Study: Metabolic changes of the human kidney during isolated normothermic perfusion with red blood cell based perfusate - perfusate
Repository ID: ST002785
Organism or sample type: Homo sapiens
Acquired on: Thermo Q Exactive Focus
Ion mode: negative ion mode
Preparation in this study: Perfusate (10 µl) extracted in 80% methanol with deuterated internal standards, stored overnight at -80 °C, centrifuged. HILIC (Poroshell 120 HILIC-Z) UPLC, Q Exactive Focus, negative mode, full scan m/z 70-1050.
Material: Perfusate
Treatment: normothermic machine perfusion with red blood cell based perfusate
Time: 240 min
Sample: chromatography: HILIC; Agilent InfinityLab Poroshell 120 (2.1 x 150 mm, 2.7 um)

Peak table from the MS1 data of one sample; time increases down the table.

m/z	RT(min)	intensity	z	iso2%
312.790	0.32	1.4e5	-	-
106.926	0.32	1.4e5	-	-
227.071	0.32	1.4e5	-	-
239.059	0.32	1.3e5	-	-
597.556	0.32	1.3e5	1	-
358.743	0.32	1.2e5	-	-
614.559	0.32	1.2e5	-	-
412.715	0.32	1.1e5	-	-
300.979	0.32	1.1e5	-	-
108.922	0.32	1.1e5	-	-
642.550	0.32	1.1e5	-	-
562.594	0.32	1.1e5	-	-
257.846	0.32	1.1e5	-	-
615.559	0.32	1.1e5	-	-
538.611	0.32	1.0e5	-	-
742.473	0.32	1.0e5	-	-
336.742	0.32	1.0e5	-	-
100.933	0.32	1.0e5	-	-
335.745	0.32	1.0e5	-	-
560.595	0.32	9.9e4	-	-
138.890	0.32	9.7e4	-	-
339.760	0.32	9.6e4	-	-
561.594	0.32	9.4e4	-	-
258.865	0.32	9.2e4	-	-
458.670	0.32	9.1e4	-	-
165.055	0.32	9.0e4	-	-
233.825	0.32	8.6e4	-	-
643.550	0.32	8.3e4	-	-
337.905	0.32	8.1e4	-	-
504.940	0.32	7.8e4	-	-
264.968	0.32	7.5e4	-	-
86.025	0.32	7.5e4	-	-
201.056	0.32	7.3e4	-	-
559.595	0.32	7.3e4	-	-
186.925	0.32	7.2e4	-	-
200.858	0.32	7.1e4	-	-
662.519	0.32	7.1e4	-	-
141.924	0.32	6.9e4	-	-
442.701	0.32	6.7e4	-	-
199.076	0.32	6.6e4	-	-
